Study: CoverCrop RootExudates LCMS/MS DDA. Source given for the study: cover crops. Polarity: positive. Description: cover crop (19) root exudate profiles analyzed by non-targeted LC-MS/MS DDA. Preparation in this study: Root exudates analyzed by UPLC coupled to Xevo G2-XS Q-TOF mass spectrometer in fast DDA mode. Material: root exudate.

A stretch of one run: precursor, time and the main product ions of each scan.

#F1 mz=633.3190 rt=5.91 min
strong (>30%): 234.098 233.096 220.135 192.142 146.062
medium (5-30%): 616.343 616.296 523.292 504.315 441.745 430.732 414.172 414.159 369.155 358.168 340.164 295.082 269.172 236.111 149.101 147.064 112.116

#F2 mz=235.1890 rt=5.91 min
strong (>30%): 153.139 136.113 121.105
medium (5-30%): 220.116 220.103 201.074 165.078 161.092 153.146 137.128 137.119 124.075 123.079 121.093 119.085 109.103 109.084 109.064 108.083 105.034 93.073 83.084

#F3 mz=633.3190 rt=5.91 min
strong (>30%): 616.326 414.175 369.147 233.091 229.036 192.138 147.067 146.059
medium (5-30%): 615.379 589.358 575.245 415.169 414.160 405.197 397.171 385.883 355.121 282.112 269.110 221.135 220.127 112.114

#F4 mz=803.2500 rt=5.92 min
strong (>30%): 413.121
medium (5-30%): 414.126

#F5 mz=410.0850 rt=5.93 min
strong (>30%): 235.030 192.146 160.992 114.094 114.088 112.116 105.034
medium (5-30%): 392.328 392.247 339.057 329.187 325.050 322.256 283.248 260.174 247.030 223.013 221.019 168.076 160.999 138.133 100.115

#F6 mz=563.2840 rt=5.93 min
strong (>30%): 546.375 546.288 545.322 483.239 463.257 414.269 400.315 336.236 179.119 112.115 100.116

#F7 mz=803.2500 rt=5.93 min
strong (>30%): 413.121
medium (5-30%): 414.123
weak (<5%): 596.423 414.140 413.154

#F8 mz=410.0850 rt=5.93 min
strong (>30%): 114.092 112.114 100.113
medium (5-30%): 392.275 392.231 343.223 331.177 328.194 324.215 323.186 297.047 265.141 238.222 223.067 210.157 185.089 163.124 153.054 139.077 135.084 105.032 83.092

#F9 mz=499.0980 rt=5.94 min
strong (>30%): 377.086
medium (5-30%): 378.101 349.086 333.096 323.089 112.112 105.038
weak (<5%): 377.113 355.107 179.069

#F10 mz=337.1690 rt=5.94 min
strong (>30%): 320.228 280.162 279.156 261.147 112.110
medium (5-30%): 320.247 319.185 255.207 255.169 249.189 238.083 232.221 227.182 217.157 196.168 181.106 164.141 148.133 137.063 127.080 109.105 95.084

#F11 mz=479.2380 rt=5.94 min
strong (>30%): 265.110 207.067 112.115
medium (5-30%): 462.320 462.271 461.315 461.254 402.681 391.250 375.107 357.129 357.116 322.750 311.108 266.117 266.103 254.218 251.089 215.061 149.025 123.084 114.097

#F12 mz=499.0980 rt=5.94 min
strong (>30%): 377.086
medium (5-30%): 418.230 378.084 355.104 323.091 183.130 114.098 112.118 112.110 105.038
weak (<5%): 400.194 179.079 157.086
